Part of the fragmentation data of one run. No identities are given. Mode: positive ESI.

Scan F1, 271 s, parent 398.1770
125.958 [5], 151.018 [4],
195.072 [5], 343.047 [6],
347.157 [4], 356.977 [5],
357.146 [100], 357.198 [5],
358.148 [29], 359.141 [15],
360.148 [6], 367.373 [5],
370.725 [6], 375.110 [4],
375.148 [4], 394.447 [4]

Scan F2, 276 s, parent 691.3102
142.935 [4], 335.170 [6],
335.197 [4], 357.053 [4],
357.147 [51], 358.152 [18],
359.142 [13], 364.279 [4],
375.207 [4], 396.216 [5],
399.884 [4], 569.128 [4],
581.567 [4], 617.696 [4],
623.203 [9], 645.208 [5],
646.351 [4], 691.305 [100]

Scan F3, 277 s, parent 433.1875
351.131 [54], 357.149 [45],
358.145 [17], 369.140 [87],
370.145 [23], 378.146 [19],
387.152 [100], 387.656 [31],
388.152 [28], 392.159 [19],
393.158 [18], 399.161 [20],
405.162 [82], 406.156 [30],
410.168 [38], 411.173 [29],
423.166 [22], 428.180 [53]

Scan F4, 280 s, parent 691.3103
203.150 [5], 257.103 [6],
295.196 [5], 313.207 [6],
357.146 [71], 358.146 [11],
359.150 [8], 365.864 [6],
375.170 [6], 415.173 [6],
528.763 [5], 532.678 [6],
545.983 [6], 553.260 [5],
555.080 [5], 622.995 [5],
673.965 [5], 691.304 [100]

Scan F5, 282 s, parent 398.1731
125.060 [10], 167.016 [7],
315.024 [9], 318.225 [8],
321.307 [7], 340.186 [6],
357.146 [100], 357.407 [7],
358.151 [18], 359.146 [6],
372.917 [7], 374.787 [8],
375.165 [11], 376.152 [7],
383.081 [9], 389.660 [7],
395.250 [8], 398.177 [7]

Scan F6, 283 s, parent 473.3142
201.046 [12], 265.113 [12],
351.129 [93], 369.141 [88],
381.194 [12], 387.149 [100],
388.158 [13], 389.147 [13],
390.161 [15], 392.159 [28],
405.161 [96], 406.165 [23],
410.168 [28], 423.175 [12],
424.163 [13], 428.176 [76],
429.167 [15], 451.193 [12]

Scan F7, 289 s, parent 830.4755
181.144 [4], 195.153 [4],
217.078 [4], 287.101 [4],
290.174 [4], 357.146 [8],
417.216 [4], 453.218 [5],
646.342 [5], 658.137 [4],
691.312 [5], 693.370 [5],
713.398 [9], 715.454 [4],
731.399 [5], 784.288 [5],
787.296 [4], 830.466 [100]

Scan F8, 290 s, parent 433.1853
351.129 [48], 357.148 [11],
369.141 [62], 370.146 [12],
372.153 [13], 378.142 [15],
381.151 [10], 387.148 [100],
388.157 [28], 392.157 [13],
393.788 [11], 405.161 [60],
405.205 [14], 406.168 [12],
410.167 [17], 423.173 [29],
425.173 [10], 428.176 [38]

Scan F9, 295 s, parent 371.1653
186.024 [6], 223.166 [6],
227.203 [13], 228.201 [6],
263.198 [6], 265.137 [6],
285.152 [6], 287.165 [7],
314.099 [6], 325.052 [6],
327.198 [13], 328.204 [8],
345.210 [8], 348.178 [8],
368.316 [40], 369.137 [7],
369.321 [27], 371.163 [100]

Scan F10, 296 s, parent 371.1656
105.071 [4], 196.819 [4],
206.803 [4], 227.201 [15],
228.203 [3], 242.170 [3],
299.978 [3], 310.951 [4],
314.181 [4], 327.200 [7],
328.203 [6], 339.128 [3],
345.212 [5], 348.060 [4],
354.651 [3], 368.316 [20],
369.319 [19], 371.163 [100]

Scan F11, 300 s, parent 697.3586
271.157 [9], 293.799 [9],
358.144 [14], 359.154 [8],
371.161 [100], 372.053 [10],
372.163 [24], 373.169 [8],
374.171 [9], 376.295 [8],
385.183 [8], 405.163 [8],
419.173 [10], 425.134 [9],
447.155 [11], 507.183 [8],
622.826 [9], 638.402 [8]

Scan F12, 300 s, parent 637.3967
211.147 [4], 263.101 [12],
265.122 [4], 301.178 [4],
327.197 [6], 331.198 [5],
345.208 [7], 354.227 [4],
371.166 [6], 387.675 [5],
411.225 [14], 464.188 [4],
506.297 [16], 507.295 [5],
524.305 [16], 525.310 [5],
558.130 [4], 637.393 [100]

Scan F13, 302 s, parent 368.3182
105.071 [12], 111.042 [12],
171.008 [11], 195.044 [11],
227.158 [11], 227.204 [10],
246.090 [12], 292.004 [14],
327.198 [100], 327.878 [11],
328.200 [18], 328.340 [12],
344.039 [14], 345.210 [47],
346.210 [24], 349.200 [12],
366.190 [19], 368.313 [83]

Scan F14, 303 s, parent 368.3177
91.054 [9], 159.011 [12],
186.043 [8], 227.202 [32],
229.995 [8], 268.118 [8],
284.148 [9], 326.090 [9],
327.197 [100], 327.341 [9],
327.392 [8], 328.199 [21],
329.193 [13], 333.277 [8],
345.208 [72], 345.250 [8],
347.207 [9], 368.314 [46]

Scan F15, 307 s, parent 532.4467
300.147 [11], 310.912 [12],
365.129 [8], 371.163 [9],
373.155 [9], 402.156 [11],
402.184 [9], 419.183 [14],
420.192 [9], 439.178 [11],
442.207 [12], 446.204 [11],
462.188 [9], 464.192 [9],
478.767 [9], 512.548 [10],
530.732 [13], 532.443 [100]

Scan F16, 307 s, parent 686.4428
305.737 [8], 338.261 [13],
340.152 [9], 357.147 [13],
359.033 [8], 364.845 [10],
371.163 [100], 372.164 [26],
373.160 [8], 375.257 [9],
447.230 [10], 476.262 [8],
484.269 [9], 569.099 [8],
585.268 [8], 602.586 [9],
649.410 [8], 686.437 [9]

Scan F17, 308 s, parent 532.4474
188.024 [5], 198.214 [5],
338.261 [7], 365.147 [5],
366.150 [9], 373.163 [6],
374.960 [5], 411.290 [5],
420.187 [5], 442.200 [6],
444.208 [6], 450.143 [5],
452.147 [5], 486.134 [7],
486.215 [5], 487.128 [5],
511.486 [6], 532.444 [100]

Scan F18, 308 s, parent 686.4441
140.146 [9], 269.071 [7],
305.139 [8], 317.136 [10],
338.266 [11], 341.196 [10],
357.143 [12], 364.845 [7],
370.872 [9], 371.090 [8],
371.162 [100], 372.165 [28],
390.165 [8], 445.654 [9],
456.320 [11], 517.312 [9],
614.106 [7], 686.439 [20]

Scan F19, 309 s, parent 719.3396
144.033 [10], 245.189 [8],
285.172 [8], 298.275 [11],
338.262 [8], 370.921 [8],
371.160 [100], 371.203 [12],
372.163 [34], 373.161 [11],
404.275 [11], 407.185 [13],
407.269 [9], 680.415 [60],
681.426 [33], 698.428 [15],
699.432 [15], 719.333 [51]

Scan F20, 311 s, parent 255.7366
100.011 [10], 114.108 [25],
114.123 [12], 137.823 [9],
177.165 [9], 198.183 [11],
210.220 [11], 216.747 [10],
217.125 [9], 220.141 [10],
224.199 [17], 226.209 [27],
227.147 [12], 234.141 [10],
235.227 [13], 241.863 [13],
250.934 [12], 255.734 [100]

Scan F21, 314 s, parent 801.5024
155.093 [5], 371.160 [16],
372.160 [6], 476.240 [5],
484.326 [6], 487.221 [6],
495.226 [5], 520.763 [6],
689.422 [5], 713.332 [5],
716.317 [5], 735.290 [5],
737.855 [5], 752.347 [7],
779.242 [6], 781.027 [6],
798.286 [6], 801.495 [100]

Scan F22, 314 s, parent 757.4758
259.152 [6], 338.261 [14],
371.163 [12], 406.269 [7],
420.172 [7], 424.179 [6],
443.200 [6], 444.252 [6],
550.769 [9], 569.100 [7],
587.341 [9], 681.440 [6],
696.121 [6], 713.326 [6],
731.327 [13], 732.333 [15],
749.333 [9], 757.469 [100]

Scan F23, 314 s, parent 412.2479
121.064 [4], 316.286 [4],
331.176 [5], 351.147 [4],
351.969 [4], 353.131 [4],
358.174 [4], 361.269 [4],
370.343 [4], 371.161 [100],
372.163 [33], 373.163 [7],
383.451 [4], 390.165 [4],
393.780 [5], 394.309 [4],
405.159 [4], 412.243 [20]

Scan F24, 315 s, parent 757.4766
133.085 [5], 280.907 [5],
357.155 [6], 365.138 [6],
371.160 [19], 374.178 [6],
439.154 [7], 440.176 [5],
442.270 [5], 677.721 [7],
680.426 [6], 713.309 [12],
714.307 [7], 731.326 [15],
732.337 [10], 733.324 [7],
749.349 [6], 757.468 [100]

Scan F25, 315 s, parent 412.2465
148.006 [7], 158.068 [8],
162.975 [7], 165.085 [7],
175.036 [8], 183.061 [7],
324.948 [8], 327.082 [7],
354.261 [7], 371.040 [7],
371.163 [100], 372.170 [44],
372.222 [7], 373.162 [23],
389.171 [13], 390.181 [8],
409.734 [7], 412.243 [90]

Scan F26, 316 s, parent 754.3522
135.055 [19], 177.093 [21],
246.109 [21], 281.177 [19],
338.267 [33], 402.180 [20],
419.185 [23], 713.317 [42],
713.991 [25], 731.329 [100],
732.331 [46], 733.327 [25],
736.384 [19], 736.526 [19],
749.343 [25], 750.354 [38],
751.338 [21], 752.507 [44]

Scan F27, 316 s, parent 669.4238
47.996 [5], 215.089 [4],
289.158 [4], 338.269 [4],
339.257 [4], 339.305 [4],
341.221 [6], 343.124 [5],
352.245 [6], 357.130 [5],
371.153 [7], 375.164 [4],
375.207 [5], 435.263 [5],
518.140 [4], 583.281 [4],
653.839 [5], 669.418 [100]

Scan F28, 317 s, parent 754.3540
233.196 [48], 338.274 [28],
385.194 [31], 419.192 [27],
586.848 [33], 677.373 [27],
680.489 [31], 712.338 [27],
713.324 [92], 731.319 [100],
732.324 [59], 733.336 [40],
734.329 [30], 735.489 [35],
749.347 [67], 751.345 [29],
752.509 [36], 752.532 [42]

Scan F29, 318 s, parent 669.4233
149.092 [2], 259.115 [2],
338.272 [2], 343.129 [2],
344.216 [2], 350.219 [2],
352.243 [3], 354.249 [2],
371.160 [3], 516.163 [3],
567.131 [2], 598.095 [2],
635.248 [2], 639.222 [2],
644.773 [2], 666.504 [2],
667.260 [2], 669.417 [100]

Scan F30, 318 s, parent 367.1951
122.979 [10], 145.019 [11],
159.010 [11], 171.011 [9],
176.154 [9], 185.027 [22],
210.990 [12], 213.058 [9],
286.151 [10], 310.203 [9],
316.031 [9], 327.198 [100],
328.201 [34], 329.195 [10],
333.087 [10], 345.209 [66],
346.211 [34], 365.211 [31]

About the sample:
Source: Cyanobacteria
Instrument: maXis
Preparation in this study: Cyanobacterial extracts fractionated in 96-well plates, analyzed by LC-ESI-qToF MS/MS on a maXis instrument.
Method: LC-ESI-qToF MS/MS, maXis
Study: Cyanobacteria
Repository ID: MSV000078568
